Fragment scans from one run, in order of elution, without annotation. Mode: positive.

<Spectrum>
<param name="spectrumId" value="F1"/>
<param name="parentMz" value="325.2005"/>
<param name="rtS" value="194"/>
<Mz>83.0845 97.0333 101.0579 121.1004 158.9957 202.0783 211.0767 227.1051 263.1281 266.1585 285.2775 304.0602 307.1601 325.1994</Mz>
<int>103 106 96 90 91 94 105 91 112 102 93 113 97 1000</int>
</Spectrum>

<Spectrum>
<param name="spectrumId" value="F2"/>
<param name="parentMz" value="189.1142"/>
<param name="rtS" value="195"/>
<Mz>83.0834 85.0259 87.0455 97.1020 98.1028 99.0818 102.9675 107.0893 133.1101 135.0790 166.9603 171.1017 173.1155 189.1113</Mz>
<int>144 146 168 181 126 152 133 144 144 122 144 902 129 1000</int>
</Spectrum>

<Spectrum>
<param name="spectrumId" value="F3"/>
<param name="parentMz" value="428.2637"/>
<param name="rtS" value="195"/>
<Mz>88.0510 89.0610 102.0667 124.0857 133.0851 163.0743 177.1116 217.0810 221.1370 239.0849 239.1311 243.1559 366.1003 391.2271</Mz>
<int>230 607 396 251 1000 387 761 230 562 320 205 275 208 218</int>
</Spectrum>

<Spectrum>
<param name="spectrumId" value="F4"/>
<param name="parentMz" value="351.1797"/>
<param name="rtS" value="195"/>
<Mz>117.0589 147.0431 163.0743 217.9939 224.1039 241.1604 259.0875 287.1584 333.1647 333.2118 339.2440 349.1539 349.1946 351.1752</Mz>
<int>182 201 169 179 163 160 215 166 163 182 179 160 418 1000</int>
</Spectrum>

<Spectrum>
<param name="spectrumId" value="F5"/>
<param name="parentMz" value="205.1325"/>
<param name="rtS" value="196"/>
<Mz>95.0537 125.0969 129.9557 135.0482 141.0880 159.1413 178.1201 184.0641 185.1783 189.0001 193.0811 194.0929 196.1241 205.1325</Mz>
<int>35 28 46 33 66 43 125 34 34 30 38 30 64 1000</int>
</Spectrum>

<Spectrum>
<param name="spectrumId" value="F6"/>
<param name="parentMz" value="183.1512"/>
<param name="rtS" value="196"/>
<Mz>97.0627 118.0277 130.0465 138.1183 139.1212 141.9573 150.0630 154.0459 155.0306 156.1389 157.1396 159.0659 165.0564 183.1502</Mz>
<int>124 129 125 143 137 224 156 122 131 724 127 125 160 1000</int>
</Spectrum>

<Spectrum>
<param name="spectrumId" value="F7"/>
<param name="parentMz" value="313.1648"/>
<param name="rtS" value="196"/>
<Mz>107.0493 133.0672 173.1655 174.0755 177.0848 191.1080 211.0959 217.1631 236.1429 277.2095 295.1795 297.1506 311.1758 313.1624</Mz>
<int>312 285 69 75 70 73 85 69 68 116 75 75 96 1000</int>
</Spectrum>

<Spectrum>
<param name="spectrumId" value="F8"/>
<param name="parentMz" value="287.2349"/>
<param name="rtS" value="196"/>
<Mz>95.0847 111.1179 127.0814 175.1010 184.1697 184.2000 185.1717 197.1129 225.1240 245.1108 266.1358 267.0735 270.1741 287.2329</Mz>
<int>88 94 93 96 1000 204 310 94 88 91 90 85 84 168</int>
</Spectrum>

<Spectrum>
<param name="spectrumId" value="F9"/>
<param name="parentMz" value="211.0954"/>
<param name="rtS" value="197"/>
<Mz>95.0847 107.0852 109.1005 145.0708 150.0752 152.0443 161.0929 165.0780 167.0657 193.0822 193.1251 195.0996 199.0793 211.0928</Mz>
<int>172 147 144 144 147 149 157 162 147 152 162 147 182 1000</int>
</Spectrum>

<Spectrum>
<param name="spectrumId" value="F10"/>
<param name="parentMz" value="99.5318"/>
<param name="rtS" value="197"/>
<Mz>79.4960 81.5246 90.5239</Mz>
<int>484 1000 953</int>
</Spectrum>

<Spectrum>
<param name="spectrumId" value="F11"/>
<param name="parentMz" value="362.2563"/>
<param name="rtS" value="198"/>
<Mz>95.0864 133.1000 137.0576 138.0609 163.0778 167.0679 233.1870 251.2022 253.0874 308.2233 326.2347 327.2349 344.2436 362.2549</Mz>
<int>109 96 81 102 93 78 99 102 79 336 1000 151 135 237</int>
</Spectrum>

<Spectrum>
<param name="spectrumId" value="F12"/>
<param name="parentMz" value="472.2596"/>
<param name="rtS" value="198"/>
<Mz>89.0606 102.0651 124.0795 133.0842 144.0761 155.1018 177.1140 199.1317 226.1074 298.1669 461.2585 461.7664 469.2409 472.2554</Mz>
<int>68 29 30 93 44 48 91 104 33 50 56 43 41 1000</int>
</Spectrum>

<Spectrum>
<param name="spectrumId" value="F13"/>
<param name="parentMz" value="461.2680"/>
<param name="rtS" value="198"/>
<Mz>89.0599 133.0873 144.0780 165.1343 166.0909 177.1128 188.1058 210.1197 223.1069 233.0812 250.1120 254.1457 262.9893 459.2793</Mz>
<int>892 1000 845 337 457 430 426 434 283 372 457 295 298 434</int>
</Spectrum>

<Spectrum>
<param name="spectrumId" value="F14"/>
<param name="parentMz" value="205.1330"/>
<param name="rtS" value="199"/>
<Mz>89.0229 113.9639 123.0862 164.1078 178.1196 184.0614 184.0939 189.0275 192.0742 193.0740 193.0961 194.0819 195.0757 205.1320</Mz>
<int>27 30 33 35 145 30 31 29 32 33 33 38 36 1000</int>
</Spectrum>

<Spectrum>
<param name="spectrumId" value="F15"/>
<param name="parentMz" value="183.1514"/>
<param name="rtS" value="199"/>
<Mz>111.0549 114.9689 137.9944 151.0692 155.0802 155.1076 156.1380 157.1424 159.9730 165.0550 165.0934 175.0747 176.0618 183.1497</Mz>
<int>64 58 82 71 65 65 1000 145 121 208 68 68 80 806</int>
</Spectrum>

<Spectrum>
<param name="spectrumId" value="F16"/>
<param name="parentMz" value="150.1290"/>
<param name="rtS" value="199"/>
<Mz>80.9004 90.9789 105.0346 106.0374 120.0885 132.0055 133.0665 135.1064 136.0705 138.0645 140.9582 142.0472 146.0336 150.1284</Mz>
<int>24 26 74 27 37 24 33 27 38 31 33 43 33 1000</int>
</Spectrum>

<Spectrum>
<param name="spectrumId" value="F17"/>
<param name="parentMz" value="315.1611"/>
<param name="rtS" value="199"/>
<Mz>107.0503 108.0533 133.0653 134.0693 149.0629 191.1084 199.0737 211.1028 237.0880 237.1154 238.0975 293.0634 305.0918 315.1622</Mz>
<int>1000 410 749 275 237 278 386 247 281 302 414 275 247 251</int>
</Spectrum>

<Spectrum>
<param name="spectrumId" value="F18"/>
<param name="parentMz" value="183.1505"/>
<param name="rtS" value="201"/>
<Mz>85.0646 94.8792 110.0319 126.9627 139.1117 140.9631 141.9587 156.1385 159.9724 162.0080 165.0890 170.0606 175.1065 183.1507</Mz>
<int>172 149 156 135 142 135 214 707 137 144 161 153 142 1000</int>
</Spectrum>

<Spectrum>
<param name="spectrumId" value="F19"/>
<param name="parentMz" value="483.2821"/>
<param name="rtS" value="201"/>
<Mz>89.0605 133.0830 144.0745 165.0527 166.0945 188.0995 210.1130 221.1436 254.1447 258.1004 422.2317 481.2347 481.2686 483.2841</Mz>
<int>598 661 960 569 655 609 644 558 604 477 489 788 1000 977</int>
</Spectrum>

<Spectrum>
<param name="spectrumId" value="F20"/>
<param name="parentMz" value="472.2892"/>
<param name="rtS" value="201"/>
<Mz>89.0574 133.0863 146.0985 177.1147 199.1270 221.1392 233.0748 243.1521 258.0749 261.1064 263.1266 297.1630 304.1127 450.2783</Mz>
<int>1000 729 324 577 559 473 455 333 302 351 748 351 302 338</int>
</Spectrum>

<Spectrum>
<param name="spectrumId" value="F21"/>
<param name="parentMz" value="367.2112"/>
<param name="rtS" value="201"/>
<Mz>109.0653 123.0815 161.0982 167.0633 181.0434 251.1255 252.1308 279.0952 291.1544 349.2029 358.8411 365.1331 365.1949 367.2093</Mz>
<int>110 113 125 112 108 495 129 112 115 204 115 387 364 1000</int>
</Spectrum>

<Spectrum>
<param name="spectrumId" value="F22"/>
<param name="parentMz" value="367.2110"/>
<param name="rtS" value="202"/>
<Mz>144.0755 151.0375 251.1271 280.1667 293.1331 309.1681 330.0988 348.1063 349.1968 365.1399 365.1472 365.1897 365.2422 367.2078</Mz>
<int>111 113 568 113 142 170 113 115 141 167 126 424 126 1000</int>
</Spectrum>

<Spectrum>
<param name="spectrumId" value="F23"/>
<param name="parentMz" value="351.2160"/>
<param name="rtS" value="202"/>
<Mz>145.0446 147.0456 181.0473 196.0858 197.0740 226.2125 237.0554 274.2653 279.1417 310.0798 332.1304 341.1127 341.1715 351.2132</Mz>
<int>86 84 81 84 79 86 92 92 98 83 81 165 97 1000</int>
</Spectrum>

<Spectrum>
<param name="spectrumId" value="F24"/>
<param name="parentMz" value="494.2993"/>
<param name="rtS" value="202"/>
<Mz>89.0593 127.0479 133.0848 151.0414 153.0572 169.0481 170.0683 177.1150 183.1017 185.0809 199.1288 233.0797 237.0940 279.1331</Mz>
<int>891 181 672 1000 181 342 183 605 188 556 302 202 195 240</int>
</Spectrum>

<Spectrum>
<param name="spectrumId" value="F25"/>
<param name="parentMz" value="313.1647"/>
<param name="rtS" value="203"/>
<Mz>91.0568 123.1237 130.9992 149.0578 163.0868 197.0571 197.1158 211.0768 233.1067 276.1966 279.1406 282.1521 297.1514 313.1643</Mz>
<int>179 169 151 190 155 146 183 209 179 151 167 153 230 1000</int>
</Spectrum>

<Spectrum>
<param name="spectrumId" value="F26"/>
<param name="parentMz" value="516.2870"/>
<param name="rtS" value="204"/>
<Mz>89.0583 102.0667 133.0871 155.0999 176.1217 177.1126 221.1390 223.1424 251.0509 283.1726 305.1453 505.3041 514.2714 516.2828</Mz>
<int>146 86 207 56 58 105 194 50 50 70 56 65 83 1000</int>
</Spectrum>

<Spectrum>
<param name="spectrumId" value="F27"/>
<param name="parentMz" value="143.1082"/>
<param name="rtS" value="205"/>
<Mz>78.0054 81.0754 84.9601 86.0549 87.0436 88.0212 93.0829 97.1020 97.9668 102.0165 107.0893 113.9660 125.0974 143.1073</Mz>
<int>148 131 145 189 151 184 197 186 129 142 397 312 1000 625</int>
</Spectrum>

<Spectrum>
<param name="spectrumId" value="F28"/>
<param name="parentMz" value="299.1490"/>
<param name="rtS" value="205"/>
<Mz>125.0658 180.0257 180.1084 211.0826 213.1289 226.1584 237.1839 243.1208 257.1738 257.2449 258.2487 259.0923 279.1248 299.1470</Mz>
<int>174 165 241 179 162 157 155 160 172 211 221 179 177 1000</int>
</Spectrum>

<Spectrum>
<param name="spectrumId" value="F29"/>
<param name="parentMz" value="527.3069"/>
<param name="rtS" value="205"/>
<Mz>89.0595 133.0874 166.0916 177.1126 188.1016 210.1184 221.1373 232.1278 254.1483 261.1401 276.1533 333.1174 426.8896 525.3015</Mz>
<int>724 816 747 1000 820 421 372 425 444 418 333 318 314 736</int>
</Spectrum>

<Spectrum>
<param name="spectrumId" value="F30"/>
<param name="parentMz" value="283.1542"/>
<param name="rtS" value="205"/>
<Mz>101.0599 105.0703 109.0672 171.1262 181.0471 181.1221 183.0611 183.0988 195.0063 205.0627 208.0517 211.1230 225.1061 231.0874</Mz>
<int>768 896 710 814 756 768 814 733 721 756 744 733 1000 721</int>
</Spectrum>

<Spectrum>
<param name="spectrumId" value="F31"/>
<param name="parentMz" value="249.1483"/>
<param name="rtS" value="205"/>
<Mz>85.0700 133.0619 149.0117 167.0349 168.0447 192.1046 204.1716 206.1242 217.0663 226.2392 229.0799 233.1614 247.1310 249.1445</Mz>
<int>215 181 282 178 211 181 181 208 195 178 171 178 221 1000</int>
</Spectrum>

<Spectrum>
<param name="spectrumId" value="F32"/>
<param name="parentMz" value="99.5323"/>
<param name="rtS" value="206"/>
<Mz>88.0267 89.0266</Mz>
<int>787 1000</int>
</Spectrum>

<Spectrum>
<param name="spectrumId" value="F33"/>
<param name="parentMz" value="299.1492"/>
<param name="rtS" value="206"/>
<Mz>123.0486 125.0546 214.0814 217.0603 223.1396 230.0930 237.1592 258.0840 263.1248 264.1492 277.0934 278.0616 281.1799 299.1514</Mz>
<int>239 220 243 216 231 224 347 250 340 224 239 261 265 1000</int>
</Spectrum>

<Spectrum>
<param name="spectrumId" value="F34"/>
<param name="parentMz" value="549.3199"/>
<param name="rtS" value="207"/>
<Mz>89.0593 133.0862 144.0755 166.0884 177.1162 188.0991 199.1263 210.1167 232.1326 254.1475 276.1570 319.1598 547.3707 549.3209</Mz>
<int>1000 876 454 336 293 228 219 389 346 336 457 225 299 809</int>
</Spectrum>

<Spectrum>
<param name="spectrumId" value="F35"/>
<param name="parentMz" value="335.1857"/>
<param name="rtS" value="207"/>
<Mz>94.0442 114.0934 115.0990 123.1148 137.0572 138.0678 230.0869 245.0795 247.0213 271.1263 278.0716 298.7702 304.1191 335.1833</Mz>
<int>235 353 208 208 298 221 249 249 218 208 211 225 318 1000</int>
</Spectrum>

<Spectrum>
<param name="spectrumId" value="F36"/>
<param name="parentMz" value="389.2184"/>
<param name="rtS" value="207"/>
<Mz>110.1005 166.0946 174.1095 177.1182 183.0286 207.0638 232.1261 241.1232 250.1087 275.0432 332.2206 336.9420 367.1136 389.2133</Mz>
<int>166 112 112 129 114 114 114 123 119 127 123 127 119 1000</int>
</Spectrum>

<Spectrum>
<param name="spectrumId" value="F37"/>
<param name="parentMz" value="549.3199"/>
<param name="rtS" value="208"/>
<Mz>89.0661 133.0854 166.0895 176.1189 177.1156 188.1036 211.1286 232.1249 276.1591 305.1483 370.1131 453.8869 527.9592 528.4958</Mz>
<int>434 1000 315 365 530 301 292 479 594 356 393 301 301 397</int>
</Spectrum>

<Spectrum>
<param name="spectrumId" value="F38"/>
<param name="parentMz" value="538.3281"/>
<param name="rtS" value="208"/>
<Mz>102.0646 133.0877 184.1180 199.1382 222.9344 243.1497 257.0363 295.1930 310.1704 321.2096 346.0998 407.1891 518.6264 536.7203</Mz>
<int>590 820 525 517 615 1000 500 500 533 787 590 746 533 558</int>
</Spectrum>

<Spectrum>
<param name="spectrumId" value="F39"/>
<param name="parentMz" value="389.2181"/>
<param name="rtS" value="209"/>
<Mz>121.0851 149.0303 157.9835 161.0658 166.0917 178.0895 185.0835 221.1339 235.0798 254.1380 302.1269 332.2389 386.8815 389.2126</Mz>
<int>121 131 119 124 126 114 123 179 119 133 117 119 121 1000</int>
</Spectrum>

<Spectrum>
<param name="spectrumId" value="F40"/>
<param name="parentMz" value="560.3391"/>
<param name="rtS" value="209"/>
<Mz>87.0453 89.0611 124.0793 133.0897 144.0730 199.1214 243.1414 244.1622 303.1690 337.1071 359.1574 458.6527 465.2228 557.8103</Mz>
<int>492 899 1000 508 523 646 584 615 492 623 515 638 530 546</int>
</Spectrum>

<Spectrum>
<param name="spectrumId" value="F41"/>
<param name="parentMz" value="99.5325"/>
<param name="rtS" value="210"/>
<Mz>99.0552 99.5113</Mz>
<int>1000 875</int>
</Spectrum>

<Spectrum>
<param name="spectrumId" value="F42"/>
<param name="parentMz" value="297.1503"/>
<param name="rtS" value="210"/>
<Mz>107.0475 111.0424 111.0843 135.0829 155.1124 195.0368 211.0737 240.1632 241.0708 246.0371 256.0388 257.2478 276.1073 279.1424</Mz>
<int>324 282 319 371 301 390 329 296 286 329 338 357 291 1000</int>
</Spectrum>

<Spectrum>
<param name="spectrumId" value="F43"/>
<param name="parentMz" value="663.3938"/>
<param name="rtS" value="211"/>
<Mz>125.0614 147.1010 177.1076 181.0464 192.1183 219.1384 229.1040 309.1656 323.1470 335.1790 354.2148 365.1963 588.8634 663.3914</Mz>
<int>459 493 575 740 534 466 541 534 473 575 466 459 514 1000</int>
</Spectrum>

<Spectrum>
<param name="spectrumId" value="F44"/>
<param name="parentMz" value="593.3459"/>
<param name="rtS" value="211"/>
<Mz>133.0837 136.0399 137.0935 144.0791 150.0679 210.1169 232.1323 303.1933 363.1886 365.1262 367.1660 399.1794 475.5779 548.2954</Mz>
<int>1000 586 534 1000 503 579 503 474 534 488 601 503 518 586</int>
</Spectrum>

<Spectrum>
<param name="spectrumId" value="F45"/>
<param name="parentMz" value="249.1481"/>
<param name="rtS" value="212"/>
<Mz>169.0704 175.1036 178.0656 179.0682 179.1130 190.1263 191.0550 191.1506 209.0734 211.0947 217.1161 227.1141 236.0695 249.1481</Mz>
<int>247 247 240 243 236 194 289 202 281 232 217 190 213 1000</int>
</Spectrum>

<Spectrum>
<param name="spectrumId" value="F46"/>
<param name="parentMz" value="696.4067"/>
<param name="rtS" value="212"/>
<Mz>89.0596 101.0258 133.0846 177.0605 177.1128 218.9940 221.1474 232.1383 254.0237 345.1084 399.2269 585.1215 588.8680 693.2108</Mz>
<int>984 353 1000 396 492 348 342 385 374 380 444 513 369 492</int>
</Spectrum>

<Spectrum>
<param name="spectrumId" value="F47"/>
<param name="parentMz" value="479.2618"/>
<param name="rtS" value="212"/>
<Mz>89.0588 133.0876 137.0573 144.0762 188.1037 221.1167 305.1612 435.2277 449.2417 461.2488 471.9320 477.2490 477.2813 479.2573</Mz>
<int>249 168 156 179 178 122 137 110 128 115 106 160 124 1000</int>
</Spectrum>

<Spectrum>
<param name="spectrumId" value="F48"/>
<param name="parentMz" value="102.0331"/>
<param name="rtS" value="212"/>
<Mz>79.0188 83.9740 88.0232 91.0239 97.0320 99.0056 100.0261 102.0305</Mz>
<int>298 239 1000 288 542 337 307 78</int>
</Spectrum>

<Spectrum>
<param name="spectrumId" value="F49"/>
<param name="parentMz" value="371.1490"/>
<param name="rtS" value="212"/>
<Mz>94.0782 105.0703 151.0655 203.0838 233.0428 240.1415 255.0683 311.1914 333.2141 341.1307 350.1064 369.1892 369.2228 371.1531</Mz>
<int>255 218 255 358 281 229 225 273 258 258 310 240 402 1000</int>
</Spectrum>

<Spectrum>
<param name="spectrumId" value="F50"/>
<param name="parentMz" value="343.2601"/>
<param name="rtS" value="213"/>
<Mz>100.0858 100.1118 125.0947 156.1378 163.0717 173.1681 189.1369 252.1956 287.1246 291.2094 324.2093 325.2407 327.2177 343.2592</Mz>
<int>250 615 258 700 254 919 289 404 265 242 254 342 408 1000</int>
</Spectrum>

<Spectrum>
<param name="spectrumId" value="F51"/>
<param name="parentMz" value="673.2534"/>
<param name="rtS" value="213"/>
<Mz>145.0492 151.0398 155.0815 169.0489 181.0490 182.0541 199.0626 200.0731 313.0910 325.0899 331.1501 334.1688 343.1067 344.1009</Mz>
<int>88 557 91 170 1000 109 136 80 485 92 157 77 167 79</int>
</Spectrum>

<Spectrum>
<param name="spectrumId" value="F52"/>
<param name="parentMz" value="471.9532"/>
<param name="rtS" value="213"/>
<Mz>83.0519 87.0417 89.0590 99.0452 133.0866 155.1002 172.9953 177.1140 214.1265 227.0571 232.1201 236.1337 249.1487 255.0683</Mz>
<int>233 255 327 229 1000 225 229 422 244 229 233 273 334 244</int>
</Spectrum>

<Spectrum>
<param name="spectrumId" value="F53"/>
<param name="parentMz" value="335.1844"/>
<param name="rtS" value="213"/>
<Mz>140.0806 167.0734 181.0497 204.0899 224.0889 233.0914 241.1140 295.0495 305.0778 308.1060 315.1429 322.1199 333.1718 335.1808</Mz>
<int>167 147 160 200 165 198 160 147 142 152 145 152 140 1000</int>
</Spectrum>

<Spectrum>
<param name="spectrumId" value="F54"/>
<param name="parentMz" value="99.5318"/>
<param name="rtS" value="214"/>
<Mz>87.0009 88.0212 90.0190 91.0264</Mz>
<int>667 907 987 1000</int>
</Spectrum>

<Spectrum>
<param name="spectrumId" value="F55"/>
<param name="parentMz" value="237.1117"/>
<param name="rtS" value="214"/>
<Mz>102.1371 105.0356 107.0893 133.1009 135.1152 143.0523 159.0835 163.0707 217.0633 219.1324 223.0623 227.1021 228.1139 237.1096</Mz>
<int>75 72 80 70 88 70 70 100 88 97 72 183 73 1000</int>
</Spectrum>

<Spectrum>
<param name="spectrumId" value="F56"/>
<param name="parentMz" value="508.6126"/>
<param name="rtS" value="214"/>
<Mz>102.0687 133.0862 166.0907 177.1104 188.0998 210.1172 247.1340 342.4037 494.2994 501.2838 501.9584 506.6024 506.9362 508.6077</Mz>
<int>170 115 101 130 83 90 70 73 64 146 69 231 185 1000</int>
</Spectrum>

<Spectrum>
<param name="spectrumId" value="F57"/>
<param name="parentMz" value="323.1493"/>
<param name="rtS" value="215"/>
<Mz>87.0491 121.0391 123.0442 132.0971 144.1064 149.0967 187.1061 205.1168 246.1526 253.1300 264.1525 289.2125 312.7240 323.1495</Mz>
<int>286 295 319 281 343 276 281 343 333 305 367 286 295 1000</int>
</Spectrum>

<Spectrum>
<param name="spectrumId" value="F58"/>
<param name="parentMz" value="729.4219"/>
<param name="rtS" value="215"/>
<Mz>89.0619 133.0868 181.1301 269.1180 327.1328 379.1927 390.2317 420.0623 431.2180 455.1533 499.8102 521.9360 609.1938 675.6246</Mz>
<int>819 1000 362 422 357 341 326 326 321 321 326 377 346 362</int>
</Spectrum>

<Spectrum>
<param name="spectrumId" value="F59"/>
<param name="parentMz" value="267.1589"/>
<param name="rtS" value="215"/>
<Mz>93.0714 113.0605 137.0561 137.1423 167.0657 184.9860 191.0522 199.0428 207.1025 222.1300 225.0792 236.1612 250.1480 265.1399</Mz>
<int>541 523 550 560 651 624 596 670 560 514 615 706 725 1000</int>
</Spectrum>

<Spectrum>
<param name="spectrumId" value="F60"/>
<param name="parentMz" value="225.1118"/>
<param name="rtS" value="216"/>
<Mz>97.1000 107.0461 143.0833 151.1303 167.0760 179.1108 184.9767 185.0970 186.0812 189.0713 189.0959 202.0811 215.0974 225.1103</Mz>
<int>52 60 61 55 57 116 58 55 53 56 122 57 54 1000</int>
</Spectrum>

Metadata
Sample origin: Homo sapiens
Instrument: maXis
Run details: method: maXis Impact, ESI positive; extract: ethanol-water (1:1); material: phone surface swab; time: 4 months after first collection (Time2)
Dataset: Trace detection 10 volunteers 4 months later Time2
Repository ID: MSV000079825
